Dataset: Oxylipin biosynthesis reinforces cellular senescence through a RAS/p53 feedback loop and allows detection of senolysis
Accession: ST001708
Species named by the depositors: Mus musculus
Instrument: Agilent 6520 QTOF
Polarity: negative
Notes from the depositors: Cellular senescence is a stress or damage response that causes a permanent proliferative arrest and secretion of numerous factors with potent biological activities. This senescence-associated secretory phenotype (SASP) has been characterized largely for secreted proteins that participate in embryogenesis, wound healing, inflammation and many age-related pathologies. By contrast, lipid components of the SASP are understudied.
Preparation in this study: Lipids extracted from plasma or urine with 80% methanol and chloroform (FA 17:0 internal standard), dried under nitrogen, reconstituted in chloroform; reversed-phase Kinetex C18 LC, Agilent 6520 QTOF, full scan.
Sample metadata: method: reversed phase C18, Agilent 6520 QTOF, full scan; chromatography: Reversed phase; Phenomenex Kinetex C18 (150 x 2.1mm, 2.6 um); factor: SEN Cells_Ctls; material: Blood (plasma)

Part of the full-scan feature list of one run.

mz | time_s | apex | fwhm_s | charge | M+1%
717.532 | 1718 | 2.2e3 | 26 | - | -
381.359 | 1718 | 1.6e3 | 15 | - | -
507.436 | 1718 | 1.2e3 | 8 | - | -
200.121 | 1719 | 2.2e3 | 36 | - | -
863.607 | 1719 | 2.2e3 | 10 | - | -
341.226 | 1719 | 1.8e3 | 7 | - | -
694.326 | 1719 | 1.6e3 | 27 | - | -
637.279 | 1719 | 1.6e3 | 17 | - | -
241.142 | 1719 | 1.5e3 | 18 | - | -
870.600 | 1719 | 1.3e3 | 20 | - | -
777.443 | 1719 | 1.3e3 | 6 | - | -
765.566 | 1719 | 1.2e3 | 5 | - | -
231.124 | 1719 | 1.2e3 | 7 | - | -
931.606 | 1719 | 1.2e3 | 9 | - | -
832.549 | 1719 | 1.1e3 | 39 | - | -
439.312 | 1719 | 1.0e3 | 12 | - | -
784.520 | 1719 | 1.0e3 | 24 | - | -
894.629 | 1719 | 9.7e2 | 16 | - | -
833.538 | 1719 | 9.6e2 | 6 | - | -
167.071 | 1720 | 1.3e3 | 55 | - | -
197.153 | 1720 | 1.1e3 | 12 | - | -
762.523 | 1721 | 2.3e3 | 34 | - | -
720.514 | 1721 | 1.3e3 | 11 | - | -
738.530 | 1721 | 1.2e3 | 12 | - | -
795.549 | 1722 | 1.9e3 | 9 | - | -
804.589 | 1722 | 1.9e3 | 58 | - | -
837.586 | 1722 | 1.6e3 | 8 | - | -
772.525 | 1722 | 1.6e3 | 39 | - | -
808.554 | 1722 | 1.4e3 | 15 | - | -
809.583 | 1722 | 1.4e3 | 9 | - | -
849.643 | 1722 | 1.3e3 | 14 | - | -
713.601 | 1723 | 1.1e3 | 24 | - | -
121.064 | 1723 | 1.1e3 | 30 | - | -
325.305 | 1723 | 1.0e3 | 24 | - | -
153.056 | 1723 | 1.0e3 | 15 | - | -
227.195 | 1723 | 7.8e2 | 9 | - | -
715.582 | 1724 | 1.4e3 | 32 | - | -
705.569 | 1724 | 9.5e2 | 37 | - | -
123.045 | 1724 | 8.7e2 | 8 | - | -
187.097 | 1724 | 8.6e2 | 12 | - | -
674.497 | 1724 | 8.3e2 | 11 | - | -
859.605 | 1725 | 2.1e3 | 15 | - | -
429.354 | 1725 | 1.6e3 | 15 | - | -
880.517 | 1725 | 9.8e2 | 12 | - | -
780.370 | 1725 | 9.5e2 | 24 | - | -
187.061 | 1725 | 9.1e2 | 9 | - | -
770.864 | 1725 | 8.1e2 | 24 | - | -
621.381 | 1725 | 8.1e2 | 5 | - | -
659.512 | 1726 | 1.6e3 | 16 | - | -
577.508 | 1726 | 1.1e3 | 13 | - | -
355.241 | 1726 | 8.0e2 | 7 | - | -
495.267 | 1727 | 2.3e3 | 76 | - | -
702.538 | 1727 | 1.9e3 | 65 | - | -
539.521 | 1727 | 1.8e3 | 86 | - | -
137.060 | 1727 | 9.7e2 | 39 | - | -
869.615 | 1728 | 2.4e3 | 12 | - | -
635.453 | 1728 | 1.5e3 | 12 | - | -
581.490 | 1728 | 1.5e3 | 10 | - | -
905.647 | 1728 | 1.3e3 | 17 | - | -
579.512 | 1728 | 1.3e3 | 13 | - | -
852.617 | 1728 | 1.2e3 | 11 | - | -
802.587 | 1728 | 9.8e2 | 45 | - | -
796.564 | 1728 | 8.9e2 | 8 | - | -
549.513 | 1729 | 1.5e3 | 18 | - | -
157.050 | 1729 | 1.1e3 | 16 | - | -
151.075 | 1729 | 1.0e3 | 30 | - | -
605.513 | 1729 | 9.2e2 | 10 | - | -
804.589 | 1730 | 1.6e3 | 15 | - | -
174.967 | 1730 | 1.5e3 | 31 | - | -
224.028 | 1730 | 1.2e3 | 57 | - | -
225.120 | 1730 | 1.2e3 | 9 | - | -
593.502 | 1730 | 1.1e3 | 18 | - | -
564.517 | 1730 | 7.6e2 | 18 | - | -
171.066 | 1731 | 1.4e3 | 19 | - | -
509.420 | 1731 | 1.4e3 | 5 | - | -
807.616 | 1731 | 1.2e3 | 21 | - | -
723.534 | 1731 | 1.1e3 | 9 | - | -
679.555 | 1731 | 1.1e3 | 12 | - | -
566.348 | 1731 | 1.0e3 | 6 | - | -
432.325 | 1731 | 1.0e3 | 12 | - | -
145.051 | 1732 | 2.0e3 | 101 | - | -
479.429 | 1732 | 1.5e3 | 13 | - | -
204.970 | 1732 | 1.4e3 | 25 | - | -
165.091 | 1732 | 1.2e3 | 32 | - | -
826.600 | 1732 | 1.1e3 | 9 | - | -
764.546 | 1732 | 1.0e3 | 28 | - | -
691.587 | 1733 | 1.0e3 | 10 | - | -
93.032 | 1733 | 8.4e2 | 44 | - | -
169.158 | 1733 | 7.8e2 | 10 | - | -
909.551 | 1734 | 2.1e3 | 23 | - | -
636.278 | 1734 | 1.9e3 | 89 | - | -
397.326 | 1734 | 1.6e3 | 8 | - | -
860.560 | 1734 | 1.5e3 | 22 | - | -
565.510 | 1734 | 1.5e3 | 9 | - | -
707.566 | 1734 | 1.4e3 | 27 | - | -
693.581 | 1734 | 1.3e3 | 11 | - | -
725.528 | 1734 | 1.2e3 | 8 | - | -
841.580 | 1734 | 1.1e3 | 12 | - | -
756.552 | 1734 | 1.0e3 | 12 | - | -
723.360 | 1734 | 1.0e3 | 12 | - | -
635.512 | 1734 | 9.2e2 | 6 | - | -
297.243 | 1735 | 1.9e3 | 21 | - | -
167.141 | 1735 | 8.4e2 | 16 | - | -
734.538 | 1735 | 7.6e2 | 11 | - | -
185.186 | 1736 | 1.6e3 | 11 | - | -
330.289 | 1736 | 1.4e3 | 34 | - | -
167.105 | 1736 | 1.2e3 | 17 | - | -
773.022 | 1736 | 8.6e2 | 41 | - | -
647.596 | 1736 | 8.3e2 | 8 | - | -
498.916 | 1737 | 1.5e3 | 47 | - | -
595.500 | 1737 | 1.4e3 | 20 | - | -
910.558 | 1737 | 1.2e3 | 16 | 1 | 60
492.360 | 1737 | 1.2e3 | 27 | - | -
912.571 | 1737 | 1.2e3 | 21 | - | -
871.582 | 1737 | 1.1e3 | 14 | - | -
765.568 | 1737 | 9.7e2 | 15 | - | -
441.314 | 1737 | 9.2e2 | 13 | - | -
876.146 | 1737 | 7.7e2 | 12 | - | -
139.109 | 1738 | 1.6e3 | 35 | - | -
607.510 | 1738 | 1.2e3 | 14 | - | -
89.024 | 1738 | 1.1e3 | 9 | - | -
197.114 | 1738 | 1.0e3 | 7 | - | -
493.434 | 1739 | 1.3e3 | 14 | - | -
395.339 | 1739 | 1.0e3 | 9 | - | -
578.513 | 1739 | 8.0e2 | 10 | - | -
1036.991 | 1740 | 1.6e3 | 21 | - | -
908.544 | 1740 | 1.3e3 | 18 | - | -
913.572 | 1740 | 1.2e3 | 8 | - | -
271.141 | 1740 | 1.0e3 | 8 | - | -
802.591 | 1740 | 9.4e2 | 21 | - | -
949.705 | 1740 | 8.3e2 | 15 | - | -
381.360 | 1741 | 1.3e3 | 10 | - | -
321.181 | 1741 | 9.5e2 | 10 | - | -
153.091 | 1742 | 2.2e3 | 26 | - | -
1055.948 | 1742 | 2.0e3 | 123 | - | -
123.045 | 1742 | 9.7e2 | 24 | - | -
704.594 | 1743 | 1.7e3 | 24 | - | -
753.554 | 1743 | 1.5e3 | 35 | - | -
771.644 | 1743 | 1.4e3 | 24 | - | -
860.552 | 1743 | 1.4e3 | 5 | - | -
909.571 | 1743 | 1.3e3 | 7 | - | -
733.497 | 1743 | 1.3e3 | 9 | - | -
780.578 | 1743 | 9.7e2 | 12 | - | -
861.567 | 1743 | 9.5e2 | 9 | - | -
204.969 | 1744 | 1.5e3 | 29 | - | -
183.066 | 1744 | 1.2e3 | 23 | - | -
665.316 | 1744 | 8.8e2 | 21 | - | -
131.036 | 1744 | 7.9e2 | 15 | - | -
859.552 | 1744 | 7.7e2 | 14 | - | -
717.538 | 1745 | 1.9e3 | 33 | - | -
181.155 | 1745 | 1.3e3 | 25 | - | -
731.581 | 1745 | 1.2e3 | 9 | - | -
835.547 | 1746 | 2.1e3 | 37 | - | -
652.513 | 1746 | 2.0e3 | 118 | - | -
870.616 | 1746 | 1.3e3 | 10 | - | -
566.343 | 1746 | 1.3e3 | 12 | - | -
686.474 | 1746 | 1.1e3 | 9 | - | -
783.535 | 1746 | 1.1e3 | 7 | - | -
835.680 | 1746 | 1.1e3 | 11 | - | -
800.539 | 1746 | 1.0e3 | 14 | - | -
221.106 | 1746 | 9.0e2 | 18 | - | -
874.587 | 1746 | 8.5e2 | 11 | - | -
338.314 | 1747 | 1.8e3 | 41 | - | -
725.534 | 1747 | 1.2e3 | 8 | - | -
153.055 | 1747 | 9.5e2 | 18 | - | -
724.527 | 1747 | 8.7e2 | 21 | - | -
155.105 | 1748 | 2.1e3 | 49 | - | -
719.557 | 1748 | 1.6e3 | 5 | - | -
151.073 | 1748 | 1.0e3 | 10 | - | -
425.337 | 1748 | 9.9e2 | 11 | - | -
521.442 | 1748 | 9.6e2 | 10 | - | -
995.076 | 1748 | 9.0e2 | 158 | - | -
595.508 | 1748 | 8.6e2 | 6 | - | -
325.230 | 1749 | 1.4e3 | 6 | - | -
609.488 | 1749 | 1.4e3 | 19 | - | -
912.588 | 1749 | 1.2e3 | 21 | - | -
873.582 | 1749 | 1.2e3 | 11 | - | -
840.581 | 1749 | 1.1e3 | 16 | - | -
1038.242 | 1749 | 9.8e2 | 16 | - | -
756.563 | 1749 | 9.7e2 | 8 | - | -
439.337 | 1749 | 9.6e2 | 9 | - | -
770.860 | 1749 | 9.5e2 | 9 | - | -
876.145 | 1749 | 7.9e2 | 12 | - | -
110.985 | 1751 | 1.9e3 | 55 | - | -
720.507 | 1751 | 1.7e3 | 15 | - | -
109.065 | 1751 | 1.4e3 | 74 | - | -
759.524 | 1751 | 1.2e3 | 11 | - | -
591.502 | 1751 | 1.1e3 | 7 | - | -
593.493 | 1751 | 1.0e3 | 5 | - | -
367.353 | 1751 | 8.2e2 | 15 | - | -
321.175 | 1752 | 1.9e3 | 73 | - | -
769.534 | 1752 | 1.8e3 | 15 | - | -
200.120 | 1752 | 1.8e3 | 22 | - | -
811.542 | 1752 | 1.6e3 | 14 | - | -
313.299 | 1752 | 1.5e3 | 29 | - | -
777.435 | 1752 | 1.5e3 | 47 | - | -
870.612 | 1752 | 1.3e3 | 15 | - | -
900.591 | 1752 | 1.3e3 | 31 | - | -
509.412 | 1752 | 1.1e3 | 21 | - | -
1037.239 | 1753 | 2.2e3 | 49 | - | -
